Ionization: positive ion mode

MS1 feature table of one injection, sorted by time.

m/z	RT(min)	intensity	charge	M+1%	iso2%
760.437	14.65	9.9e1	-	-	-
753.495	14.65	5.5e1	-	-	-
632.408	14.66	6.6e1	-	-	-
665.405	14.66	4.8e1	-	-	-
708.476	14.66	4.3e1	-	-	-
705.440	14.66	4.2e1	-	-	-
513.234	14.66	3.9e1	-	-	-
106.907	14.66	3.6e1	-	-	-
721.448	14.67	1.3e2	-	-	-
829.509	14.67	7.3e1	-	-	-
655.286	14.67	5.9e1	-	-	-
626.276	14.67	5.5e1	-	-	-
984.591	14.67	5.2e1	-	-	-
873.448	14.67	4.5e1	-	-	-
635.414	14.67	4.5e1	-	-	-
656.431	14.67	4.4e1	-	-	-
263.958	14.68	1.1e2	-	-	-
703.443	14.68	8.1e1	-	-	-
265.196	14.68	6.3e1	3	41	-
717.411	14.68	5.9e1	-	-	-
487.345	14.68	5.8e1	-	-	-
746.443	14.68	4.7e1	-	-	-
389.689	14.68	4.3e1	-	-	-
505.357	14.68	4.1e1	-	-	-
311.247	14.68	3.7e1	-	-	-
643.281	14.69	5.4e1	-	-	-
727.457	14.69	4.2e1	-	-	-
689.416	14.69	3.5e1	-	-	-
501.354	14.70	7.5e1	-	-	-
265.071	14.70	7.0e1	-	-	-
390.181	14.70	4.8e1	-	-	-
626.445	14.70	4.4e1	-	-	-
326.237	14.70	4.4e1	-	-	-
236.166	14.70	4.1e1	-	-	-
294.243	14.70	3.5e1	-	-	-
752.498	14.71	1.0e2	-	-	-
264.866	14.71	9.2e1	-	-	-
654.429	14.71	4.7e1	-	-	-
681.415	14.71	3.6e1	-	-	-
818.483	14.71	9.9e1	-	-	-
833.441	14.71	7.5e1	-	-	-
627.283	14.71	7.3e1	1	58	-
487.338	14.71	6.7e1	-	-	-
293.229	14.71	5.6e1	-	-	-
821.505	14.71	4.5e1	-	-	-
807.428	14.71	3.5e1	-	-	-
264.541	14.72	1.4e2	-	-	-
721.456	14.72	1.1e2	-	-	-
389.185	14.72	8.3e1	-	-	-
671.286	14.72	6.2e1	-	-	-
543.395	14.72	5.8e1	-	-	-
677.370	14.72	5.1e1	-	-	-
823.383	14.72	4.4e1	-	-	-
766.507	14.73	9.7e1	1	46	-
620.268	14.73	6.6e1	-	-	-
823.533	14.73	5.0e1	-	-	-
513.241	14.73	3.5e1	-	-	-
815.441	14.74	1.2e2	-	-	-
777.448	14.74	1.1e2	-	-	-
761.454	14.74	1.0e2	-	-	-
835.432	14.74	5.3e1	-	-	-
265.076	14.74	5.1e1	-	-	-
822.537	14.75	8.6e1	1	46	-
808.512	14.75	7.4e1	-	-	-
417.196	14.75	6.2e1	-	-	-
740.497	14.75	6.1e1	-	-	-
722.459	14.75	6.1e1	-	-	-
765.455	14.75	4.9e1	-	-	-
223.186	14.75	4.4e1	-	-	-
766.497	14.76	8.1e1	-	-	-
328.251	14.76	7.0e1	-	-	-
732.563	14.76	4.5e1	-	-	-
774.407	14.76	4.3e1	-	-	-
560.397	14.76	1.0e2	1	33	-
656.297	14.76	5.6e1	-	-	-
294.248	14.76	5.0e1	-	-	-
820.500	14.76	4.9e1	-	-	-
263.557	14.76	4.1e1	-	-	-
260.238	14.76	3.9e1	-	-	-
641.295	14.76	3.9e1	-	-	-
335.267	14.76	3.9e1	-	-	-
774.424	14.76	3.4e1	-	-	-
795.509	14.78	1.2e2	-	-	-
819.482	14.78	8.6e1	-	-	-
733.393	14.78	4.9e1	-	-	-
753.508	14.78	4.8e1	-	-	-
703.298	14.78	4.4e1	-	-	-
990.547	14.78	4.2e1	-	-	-
602.439	14.78	3.5e1	-	-	-
815.448	14.79	1.4e2	-	-	-
773.427	14.79	6.4e1	-	-	-
814.530	14.79	6.1e1	-	-	-
184.988	14.79	4.4e1	-	-	-
877.536	14.79	3.8e1	-	-	-
283.285	14.80	1.3e2	-	-	-
814.523	14.80	6.1e1	-	-	-
835.448	14.80	4.6e1	-	-	-
654.302	14.81	7.0e1	-	-	-
657.300	14.81	5.1e1	-	-	-
708.470	14.81	3.4e1	-	-	-
182.960	14.82	6.2e1	-	-	-
715.293	14.82	5.9e1	-	-	-
383.258	14.82	4.9e1	-	-	-
828.535	14.82	4.6e1	-	-	-
686.294	14.82	4.2e1	-	-	-
780.540	14.82	1.0e2	-	-	-
317.207	14.82	4.3e1	-	-	-
717.396	14.83	7.1e1	-	-	-
973.558	14.83	6.8e1	1	54	-
687.294	14.83	6.3e1	-	-	-
637.280	14.83	6.1e1	-	-	-
317.212	14.83	4.2e1	-	-	-
707.466	14.84	7.4e1	-	-	-
729.441	14.84	4.5e1	-	-	-
732.565	14.84	4.2e1	-	-	-
647.405	14.84	3.6e1	-	-	-
625.283	14.84	3.4e1	-	-	-
672.425	14.85	7.3e1	-	-	-
792.514	14.85	7.0e1	1	54	-
654.291	14.85	5.8e1	-	-	-
798.497	14.85	3.7e1	-	-	-
768.489	14.85	3.7e1	-	-	-
691.299	14.85	3.5e1	-	-	-
469.284	14.86	8.9e1	-	-	-
685.289	14.86	8.2e1	-	-	-
820.475	14.86	5.5e1	-	-	-
763.484	14.86	5.3e1	-	-	-
689.403	14.86	3.5e1	-	-	-
469.278	14.87	9.3e1	1	42	-
717.411	14.87	8.7e1	-	-	-
792.530	14.87	7.3e1	1	52	-
863.441	14.87	4.8e1	-	-	-
740.521	14.87	4.7e1	-	-	-
650.425	14.87	4.2e1	-	-	-
963.335	14.87	3.6e1	-	-	-
609.448	14.87	8.9e1	-	-	-
515.346	14.87	4.6e1	-	-	-
381.242	14.88	7.9e1	-	-	-
595.470	14.88	7.2e1	1	51	-
584.431	14.88	5.5e1	-	-	-
349.134	14.88	5.3e1	-	-	-
807.533	14.88	5.3e1	-	-	-
349.218	14.88	5.2e1	-	-	-
607.285	14.88	4.3e1	-	-	-
757.424	14.89	1.2e2	1	45	-
762.490	14.89	1.0e2	-	-	-
806.541	14.89	8.9e1	-	-	-
649.409	14.89	6.5e1	-	-	-
653.274	14.89	5.1e1	-	-	-
632.412	14.89	4.9e1	-	-	-
773.391	14.89	4.4e1	-	-	-
819.474	14.90	9.0e1	-	-	-
765.468	14.90	6.6e1	-	-	-
758.421	14.90	6.5e1	-	-	-
381.245	14.90	5.7e1	-	-	-
555.376	14.91	5.7e1	-	-	-
787.495	14.91	5.2e1	-	-	-
736.488	14.91	4.8e1	-	-	-
618.431	14.91	4.5e1	-	-	-
315.198	14.91	3.6e1	-	-	-
651.414	14.91	3.5e1	-	-	-
263.243	14.92	1.0e2	-	-	-
631.408	14.92	6.2e1	-	-	-
749.477	14.92	6.1e1	-	-	-
699.419	14.92	4.5e1	-	-	-
281.246	14.92	4.3e1	-	-	-
831.508	14.92	3.8e1	-	-	-
608.274	14.92	3.8e1	-	-	-
245.881	14.92	3.8e1	-	-	-
583.424	14.93	1.3e2	-	-	-
752.486	14.93	1.1e2	1	67	-
861.499	14.93	1.0e2	-	-	-
572.468	14.93	7.4e1	-	-	-
819.462	14.93	7.0e1	-	-	-
184.987	14.93	5.5e1	-	-	-
825.544	14.93	4.7e1	-	-	-
748.483	14.93	1.4e2	-	-	-
736.502	14.94	4.3e1	-	-	-
828.538	14.94	4.0e1	-	-	-
673.291	14.95	7.5e1	-	-	-
676.195	14.95	6.9e1	-	-	-
504.738	14.95	5.4e1	1	51	-
598.419	14.95	4.9e1	-	-	-
821.498	14.95	3.6e1	-	-	-
504.744	14.96	4.4e1	-	-	-
335.257	14.96	4.2e1	-	-	-
885.462	14.96	3.5e1	-	-	-
628.484	14.97	1.0e2	-	-	-
1009.536	14.97	7.1e1	1	41	-
753.504	14.97	6.6e1	-	-	-
354.336	14.97	6.2e1	-	-	-
933.564	14.97	6.1e1	1	62	-
513.246	14.97	5.3e1	-	-	-
658.270	14.97	5.3e1	-	-	-
934.557	14.97	4.0e1	-	-	-
335.264	14.97	3.9e1	-	-	-
626.782	14.98	9.9e1	-	-	-
679.206	14.98	9.6e1	-	-	-
489.356	14.98	8.1e1	-	-	-
505.238	14.98	6.0e1	-	-	-
